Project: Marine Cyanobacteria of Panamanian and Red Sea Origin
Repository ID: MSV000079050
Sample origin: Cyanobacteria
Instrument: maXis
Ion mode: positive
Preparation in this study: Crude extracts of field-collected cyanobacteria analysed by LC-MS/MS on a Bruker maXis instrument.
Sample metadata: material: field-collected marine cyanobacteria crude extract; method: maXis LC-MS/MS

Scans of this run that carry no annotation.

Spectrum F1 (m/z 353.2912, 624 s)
#m/z,intensidad
70.103,3
95.084,7
107.085,5
109.101,6
121.102,2
123.118,9
135.118,2
137.137,5
147.115,2
149.133,5
163.146,2
175.108,2
189.129,3
193.195,2
205.198,2
215.147,3
247.244,2
260.171,3
263.275,2
295.285,2
301.286,2
303.304,8
304.306,2
313.297,4
319.021,3
331.306,7
332.308,2
351.271,35
353.287,100

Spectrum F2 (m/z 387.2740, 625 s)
#m/z,intensidad
51.005,8
99.934,7
105.068,7
107.049,7
109.102,7
143.085,11
157.104,5
163.058,11
175.056,5
177.067,12
189.074,9
189.164,6
200.072,5
229.199,7
231.211,5
235.168,6
241.194,5
243.115,5
255.218,5
260.159,5
273.171,8
285.294,9
337.283,9
339.309,10
349.216,8
369.286,8
384.324,6
385.253,87
385.323,15
387.269,100

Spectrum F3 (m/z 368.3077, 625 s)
#m/z,intensidad
107.089,8
109.101,16
121.102,14
135.119,9
137.131,10
143.084,8
147.086,12
149.128,11
151.150,17
166.165,16
177.166,9
198.106,11
199.121,12
204.089,10
205.185,9
219.210,13
231.213,9
233.223,7
244.078,11
308.010,13
309.852,12
316.311,15
349.303,11
349.346,9
365.288,30
366.215,20
366.291,100
368.303,58

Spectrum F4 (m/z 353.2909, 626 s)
#m/z,intensidad
98.107,2
99.063,4
107.087,4
109.104,7
110.105,5
111.116,4
117.072,3
121.103,3
123.116,9
133.102,4
135.117,11
137.132,7
143.054,3
145.074,2
148.178,3
149.132,6
151.148,4
153.067,2
153.173,2
163.150,7
165.167,4
177.166,6
185.132,3
187.151,2
191.181,5
205.195,3
215.146,2
219.218,3
246.226,3
284.196,3
301.303,3
303.308,5
313.293,4
331.300,5
351.272,27
353.288,100

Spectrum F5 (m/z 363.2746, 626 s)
#m/z,intensidad
95.086,4
107.080,2
109.101,3
135.118,3
140.863,3
145.100,3
148.032,4
149.042,6
149.135,2
150.049,4
161.075,3
161.134,3
162.047,4
163.059,4
163.149,3
165.070,3
173.104,3
175.059,5
175.144,3
177.074,6
177.165,4
180.097,3
181.074,3
187.155,6
191.090,8
204.125,3
205.105,3
205.196,3
230.218,3
247.257,3
275.270,2
313.294,3
315.300,4
325.280,2
361.257,10
363.272,100

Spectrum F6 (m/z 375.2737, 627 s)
#m/z,intensidad
105.070,4
109.099,5
121.099,4
122.110,3
133.099,3
135.116,4
142.078,3
148.119,3
149.046,3
151.056,2
155.087,3
157.101,3
161.047,2
163.056,5
163.147,3
167.050,3
173.130,3
175.058,7
177.076,5
183.124,3
187.156,3
189.074,7
189.173,3
190.078,5
201.165,3
203.089,9
203.180,5
223.151,3
247.023,3
288.183,3
341.305,4
355.264,4
368.775,3
373.257,15
373.328,5
375.271,100

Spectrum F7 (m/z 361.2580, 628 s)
#m/z,intensidad
95.088,20
110.103,29
131.083,22
135.024,20
145.090,21
147.112,29
149.039,38
149.134,25
162.047,21
163.061,77
165.073,22
175.057,19
185.130,30
189.072,24
189.169,29
190.085,28
191.094,27
201.165,25
203.082,21
219.120,28
249.171,24
256.266,32
267.268,100
268.283,23
302.932,29
315.310,32
326.381,28
341.305,100
342.308,59
359.204,23
359.303,31

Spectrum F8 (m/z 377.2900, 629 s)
#m/z,intensidad
107.088,5
109.100,8
119.087,4
125.041,5
135.119,5
137.130,4
149.137,3
157.066,5
157.104,4
161.040,4
161.136,3
163.063,3
165.075,4
175.148,3
177.016,3
177.071,4
185.019,3
189.073,4
189.161,7
191.088,3
203.085,3
203.178,5
225.182,4
231.207,4
239.187,3
245.132,5
245.220,3
257.229,3
259.238,6
271.241,4
327.308,8
335.734,3
358.258,3
361.281,4
375.270,78
377.287,100

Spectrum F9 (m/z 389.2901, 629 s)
#m/z,intensidad
65.015,5
95.085,5
99.862,4
105.078,4
121.104,3
123.116,5
131.088,3
147.114,4
149.021,5
149.043,4
153.035,4
157.103,3
159.117,5
163.066,4
163.147,4
172.119,6
173.131,4
181.072,4
182.165,5
185.133,3
188.067,4
199.150,5
203.089,4
203.177,8
205.197,3
215.179,7
233.046,3
243.213,3
257.233,6
279.163,4
351.269,5
371.264,5
387.143,4
387.269,47
387.324,9
389.286,100

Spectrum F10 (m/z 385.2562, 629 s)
#m/z,intensidad
173.135,48
177.075,50
177.161,70
185.136,49
213.158,50
215.093,39
227.183,39
243.114,35
284.299,100
285.288,36
287.187,46
338.327,54
365.261,50
365.322,35
369.312,43
382.311,38
383.236,54
383.297,64
383.324,92

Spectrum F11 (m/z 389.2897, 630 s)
#m/z,intensidad
119.083,3
123.122,3
143.084,3
145.100,6
146.115,4
147.116,3
148.036,3
149.022,10
149.049,3
161.044,3
161.135,5
165.164,4
173.130,3
175.054,4
177.078,3
177.158,3
192.088,3
203.095,3
217.109,5
219.119,3
225.174,3
228.188,3
243.121,3
243.218,3
244.214,3
247.148,3
249.171,5
273.160,3
339.308,5
343.296,3
349.262,3
351.268,6
351.303,3
371.291,4
387.272,38
389.285,100

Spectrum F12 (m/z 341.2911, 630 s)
#m/z,intensidad
109.098,5
123.114,4
132.001,6
151.151,4
173.138,6
179.177,7
207.206,5
339.272,41
341.287,100

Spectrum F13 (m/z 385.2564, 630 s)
#m/z,intensidad
119.088,16
137.039,16
142.071,10
149.060,10
159.116,17
161.040,19
175.061,9
176.153,9
189.096,10
191.086,9
201.074,7
203.084,10
215.178,11
217.107,7
227.186,7
229.111,13
229.207,9
255.205,9
259.171,12
284.295,22
289.148,7
325.202,8
327.308,8
339.296,7
347.237,13
362.734,12
367.336,8
383.236,26
383.320,13
385.254,100

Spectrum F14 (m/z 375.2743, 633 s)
#m/z,intensidad
107.085,4
119.086,4
125.142,4
133.100,4
135.114,7
145.102,5
147.117,4
151.053,4
159.122,4
161.132,6
163.059,11
163.149,5
173.134,7
175.055,6
177.074,12
181.071,4
187.155,4
189.073,10
190.072,4
191.088,4
191.181,4
193.084,4
203.091,4
229.192,6
230.160,5
231.209,5
247.142,5
259.149,5
301.293,4
328.304,7
358.279,5
359.259,4
372.336,3
373.257,11
373.325,4
375.271,100

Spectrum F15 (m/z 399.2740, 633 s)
#m/z,intensidad
109.068,11
109.100,9
123.116,10
157.096,11
159.117,14
160.122,18
171.114,24
172.129,10
175.106,14
175.154,8
187.130,8
189.077,14
191.159,11
199.147,8
199.167,11
202.135,11
269.235,7
303.136,11
311.279,7
354.300,9
366.079,11
379.322,8
382.313,12
396.234,13
397.175,11
397.256,58
397.338,25
399.270,100

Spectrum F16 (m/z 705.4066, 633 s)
#m/z,intensidad
109.984,6
151.144,6
291.128,6
318.171,6
341.286,8
344.315,9
351.266,9
353.281,7
355.298,7
363.269,18
364.273,6
365.283,7
367.298,7
368.297,7
373.260,6
375.272,17
376.273,9
377.288,8
399.286,6
463.290,6
550.287,9
551.295,15
552.307,7
566.285,4
567.350,6
577.316,21
578.319,7
594.319,18
595.322,21
596.327,11
685.554,4
687.386,8
702.485,6
703.437,12
703.564,11
705.403,100

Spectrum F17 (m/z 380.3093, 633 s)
#m/z,intensidad
95.084,18
107.086,8
123.118,8
129.068,11
137.130,16
143.088,21
149.132,15
165.072,11
175.151,11
177.228,11
185.134,8
205.199,12
217.196,11
257.224,9
284.291,14
329.321,13
330.318,8
363.201,11
363.308,8
377.291,44
377.953,7
378.292,100
380.306,55

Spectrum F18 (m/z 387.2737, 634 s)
#m/z,intensidad
97.102,4
106.076,4
109.104,6
119.084,9
121.101,5
130.037,6
131.091,11
133.097,4
134.107,6
135.110,4
142.079,5
144.094,5
149.130,13
161.041,9
167.057,6
171.113,4
175.064,5
187.048,7
189.079,8
203.088,10
203.180,5
215.094,7
227.180,4
229.192,5
231.116,7
273.174,8
287.184,8
297.256,8
337.296,4
339.308,5
341.292,5
355.337,6
384.338,5
385.252,31
385.344,7
387.273,100

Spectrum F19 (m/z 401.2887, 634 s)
#m/z,intensidad
147.116,9
159.120,5
163.054,7
173.130,7
199.155,6
205.099,5
215.183,6
217.192,6
229.155,6
231.118,7
245.132,7
297.254,8
353.328,10
355.294,10
361.252,8
363.270,19
364.262,5
381.310,10
382.760,8
382.788,7
383.289,5
383.329,6
384.332,6
385.346,11
398.343,9
399.268,82
399.327,19
401.286,100

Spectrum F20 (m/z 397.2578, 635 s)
#m/z,intensidad
137.141,63
143.082,45
165.167,58
185.134,47
187.059,100
229.167,53
285.274,57
349.299,41
361.306,45
363.350,47
378.732,60
381.280,63
394.310,52
395.245,61
395.320,68

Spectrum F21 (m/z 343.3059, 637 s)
#m/z,intensidad
73.874,8
123.118,5
137.129,10
151.149,7
249.263,7
291.162,7
341.288,95
341.394,6
343.302,100

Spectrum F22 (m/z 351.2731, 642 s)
#m/z,intensidad
95.086,74
109.103,37
121.098,32
135.119,68
137.137,31
177.164,47
205.191,34
207.210,69
249.251,34
303.305,30
305.272,45
319.301,47
331.304,90
348.323,60
349.258,100
349.323,50

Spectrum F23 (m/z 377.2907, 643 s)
#m/z,intensidad
95.086,5
105.073,6
106.069,4
107.083,5
109.102,6
119.082,4
123.082,3
123.117,3
133.101,3
135.121,7
147.023,3
147.116,4
149.044,3
149.134,4
151.146,4
161.040,4
161.130,4
163.059,9
163.148,4
175.059,7
175.148,5
177.076,4
189.166,4
191.089,5
191.180,4
201.163,5
203.181,4
205.108,6
205.198,3
207.205,5
229.194,7
231.213,4
243.215,4
329.325,3
375.271,27
377.287,100

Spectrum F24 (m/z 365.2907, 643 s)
#m/z,intensidad
93.073,3
109.103,3
111.117,3
121.101,5
123.118,3
135.115,3
136.120,2
147.116,3
149.023,7
149.047,2
149.133,3
151.057,2
155.830,2
157.099,2
159.118,2
161.134,2
163.144,6
177.078,2
177.163,3
179.184,2
189.159,3
191.092,2
191.180,2
205.193,2
211.059,2
219.120,3
219.209,4
223.077,2
223.144,2
245.230,2
247.243,2
259.243,3
273.255,2
315.306,4
363.271,30
365.287,100

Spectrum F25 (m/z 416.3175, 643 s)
#m/z,intensidad
111.116,17
121.104,20
134.106,19
145.101,26
153.049,28
157.102,17
158.096,14
173.132,26
187.147,28
203.184,15
215.188,20
221.237,17
231.210,15
260.153,20
269.182,26
306.168,22
355.291,26
369.278,21
375.268,79
376.275,42
377.284,100
378.291,39
379.273,14
391.316,17
395.290,16
396.319,16
397.341,14
398.332,16
399.326,16
399.388,17
400.357,16
413.342,60
414.291,82
414.344,38
414.407,29

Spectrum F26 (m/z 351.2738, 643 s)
#m/z,intensidad
91.054,58
95.084,58
119.085,44
121.104,88
123.118,48
137.131,47
150.045,58
151.149,49
163.149,71
167.189,66
208.211,63
301.285,44
302.727,64
303.302,100
309.245,65
331.303,42
349.184,39
349.235,46
349.332,80

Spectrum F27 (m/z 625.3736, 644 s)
#m/z,intensidad
135.116,3
171.056,3
195.111,3
229.135,3
256.132,3
283.188,3
316.663,3
371.103,4
464.272,3
477.296,3
486.203,3
489.261,3
500.225,3
508.285,3
517.337,3
545.256,14
546.255,6
547.283,3
551.331,4
573.252,6
578.325,3
579.334,15
580.339,10
595.356,4
596.363,4
597.366,4
605.277,6
605.346,16
606.350,14
607.295,3
607.353,3
608.258,3
622.350,3
622.460,2
623.282,18
623.358,100

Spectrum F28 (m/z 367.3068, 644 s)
#m/z,intensidad
61.061,2
84.931,3
95.083,5
97.102,3
105.068,3
107.087,9
108.088,4
109.101,9
119.060,2
119.086,5
121.102,13
123.114,12
125.039,3
133.104,3
135.116,5
137.133,5
149.130,9
150.140,4
159.118,3
161.132,5
163.148,9
165.162,3
177.166,3
191.178,5
219.219,2
221.221,3
229.159,3
231.175,3
290.022,3
315.303,5
316.313,3
317.321,3
318.322,3
365.287,82
365.355,3
367.303,100

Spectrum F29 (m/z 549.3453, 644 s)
#m/z,intensidad
109.099,11
119.087,10
133.070,11
146.117,12
161.060,7
167.078,11
179.065,8
197.074,9
207.066,11
209.091,6
209.117,6
225.072,10
225.124,7
251.089,7
281.117,6
292.156,6
321.128,6
377.188,11
434.358,10
489.332,7
509.383,10
531.373,7
533.376,13
535.360,6
535.429,7
546.376,8
546.491,9
547.338,13
547.393,12
547.495,14
549.341,100

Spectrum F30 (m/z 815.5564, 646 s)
#m/z,intensidad
358.318,1
365.289,1
367.299,1
372.188,1
388.280,1
401.288,1
416.310,1
423.272,1
427.305,1
439.233,1
439.309,1
443.294,1
451.278,1
453.293,1
457.310,1
463.251,1
464.256,1
465.338,1
521.290,1
577.316,1
578.318,1
595.327,1
596.334,1
743.532,1
769.533,1
771.522,7
772.524,4
773.529,2
787.558,1
797.536,9
798.541,5
799.540,1
815.548,100
